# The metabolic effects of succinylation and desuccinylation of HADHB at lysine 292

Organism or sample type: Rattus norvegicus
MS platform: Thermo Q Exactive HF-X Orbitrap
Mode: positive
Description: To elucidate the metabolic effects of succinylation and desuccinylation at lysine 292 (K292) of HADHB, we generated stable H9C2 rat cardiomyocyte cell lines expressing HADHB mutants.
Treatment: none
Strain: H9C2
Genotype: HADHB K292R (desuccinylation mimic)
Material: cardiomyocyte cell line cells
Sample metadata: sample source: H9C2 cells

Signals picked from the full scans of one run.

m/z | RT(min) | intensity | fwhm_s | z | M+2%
117.0575 | 2.24 | 4.4e6 | 11 | - | -
217.4616 | 2.24 | 3.4e6 | 6 | 3 | -
409.1861 | 2.24 | 3.1e6 | 5 | - | -
85.0765 | 2.24 | 2.9e6 | 4 | - | -
115.0545 | 2.24 | 2.9e6 | 5 | - | -
119.0687 | 2.24 | 2.5e6 | 11 | - | -
332.6930 | 2.24 | 2.5e6 | 4 | - | -
160.0757 | 2.24 | 2.3e6 | 7 | - | -
536.2981 | 2.24 | 1.5e6 | 6 | - | -
99.5126 | 2.24 | 1.5e6 | 44 | - | -
201.0888 | 2.24 | 1.5e6 | 17 | - | -
135.1008 | 2.24 | 1.3e6 | 7 | - | -
93.0704 | 2.24 | 9.9e5 | 38 | - | -
139.4974 | 2.24 | 9.0e5 | 16 | - | -
94.0457 | 2.25 | 3.9e6 | 29 | - | -
143.0731 | 2.25 | 3.7e6 | 7 | - | -
142.0653 | 2.25 | 2.9e6 | 6 | - | -
187.0951 | 2.25 | 1.4e6 | 7 | - | -
357.6922 | 2.25 | 1.3e6 | 4 | - | -
330.0083 | 2.25 | 1.1e6 | 16 | - | -
529.0267 | 2.26 | 7.2e6 | 4 | 2 | -
484.7431 | 2.26 | 5.1e6 | 4 | - | -
401.2517 | 2.26 | 4.3e6 | 5 | - | -
327.5113 | 2.26 | 2.2e6 | 13 | - | -
249.0607 | 2.26 | 2.1e6 | 7 | - | -
272.8261 | 2.26 | 2.0e6 | 3 | - | -
474.2932 | 2.26 | 1.6e6 | 3 | - | -
120.9664 | 2.26 | 9.1e5 | 30 | - | -
529.2750 | 2.28 | 7.4e6 | 4 | - | -
708.8608 | 2.28 | 6.7e6 | 4 | - | -
567.4878 | 2.28 | 5.3e6 | 5 | - | -
944.1355 | 2.28 | 2.6e6 | 3 | - | -
343.1994 | 2.28 | 1.8e6 | 11 | - | -
152.9948 | 2.28 | 1.2e6 | 168 | - | -
355.0702 | 2.28 | 1.1e6 | 31 | - | -
142.0863 | 2.28 | 1.0e6 | 14 | - | -
113.0964 | 2.28 | 8.6e5 | 32 | - | -
410.1057 | 2.29 | 4.6e6 | 7 | - | -
231.1700 | 2.29 | 3.4e6 | 5 | - | -
251.0003 | 2.29 | 1.1e6 | 53 | - | -
